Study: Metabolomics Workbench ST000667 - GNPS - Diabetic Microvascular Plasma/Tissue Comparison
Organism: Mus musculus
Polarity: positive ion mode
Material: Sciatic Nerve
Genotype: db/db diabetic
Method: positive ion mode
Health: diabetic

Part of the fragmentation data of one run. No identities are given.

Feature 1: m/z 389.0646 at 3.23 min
#mz,abundance
116.969,300
134.979,56
152.990,31
195.036,999
310.988,39
329.243,60
371.053,179
389.066,78

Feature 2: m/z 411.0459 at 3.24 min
#mz,abundance
149.021,22
217.018,999
235.028,24
322.311,151
336.325,24
393.384,130
411.048,182

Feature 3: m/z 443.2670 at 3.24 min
#mz,abundance
98.975,32
309.211,430
323.225,999
324.227,20
327.220,146
341.239,409
359.242,57
367.025,29
383.238,61
383.246,22
383.260,104
401.260,120
443.272,233

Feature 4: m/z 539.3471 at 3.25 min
#mz,abundance
86.112,27
116.967,175
195.037,999
323.228,35
327.219,105
419.229,148
465.267,83
481.294,85
498.275,107
539.346,459

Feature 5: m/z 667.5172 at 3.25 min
#mz,abundance
309.208,184
323.225,435
327.219,112
331.097,11
341.235,169
359.261,12
383.246,18
607.497,404
625.503,23
625.519,15
667.518,999

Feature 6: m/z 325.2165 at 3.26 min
#mz,abundance
83.088,32
93.071,34
105.070,109
147.115,86
175.114,975
180.178,95
208.170,381
208.191,308
269.158,642
325.219,999

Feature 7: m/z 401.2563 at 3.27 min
#mz,abundance
59.060,88
289.067,880
323.226,999
341.082,142
341.234,248
365.315,73
383.251,225
383.334,300
383.381,150
384.220,225
401.250,77
401.262,461

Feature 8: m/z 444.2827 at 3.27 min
#mz,abundance
59.064,407
121.072,29
184.090,35
309.207,45
309.219,34
310.215,216
323.227,315
324.229,999
327.224,24
328.215,30
328.231,118
341.238,66
342.237,254
384.254,294

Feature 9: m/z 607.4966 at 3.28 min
#mz,abundance
116.976,23
323.225,999
341.237,281
341.256,92
367.283,110
547.248,150
607.495,461

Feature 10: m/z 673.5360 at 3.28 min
#mz,abundance
315.218,21
329.242,999
367.280,217
389.262,63
613.224,27
613.492,27
613.511,107
618.183,27
631.494,20
673.538,639

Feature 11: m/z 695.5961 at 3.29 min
#mz,abundance
217.018,83
350.300,75
351.306,999
411.044,146
517.253,25
635.485,127
695.594,239

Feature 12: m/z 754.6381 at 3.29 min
#mz,abundance
59.065,37
221.171,47
383.248,62
509.420,72
634.462,40
692.539,21
754.628,999
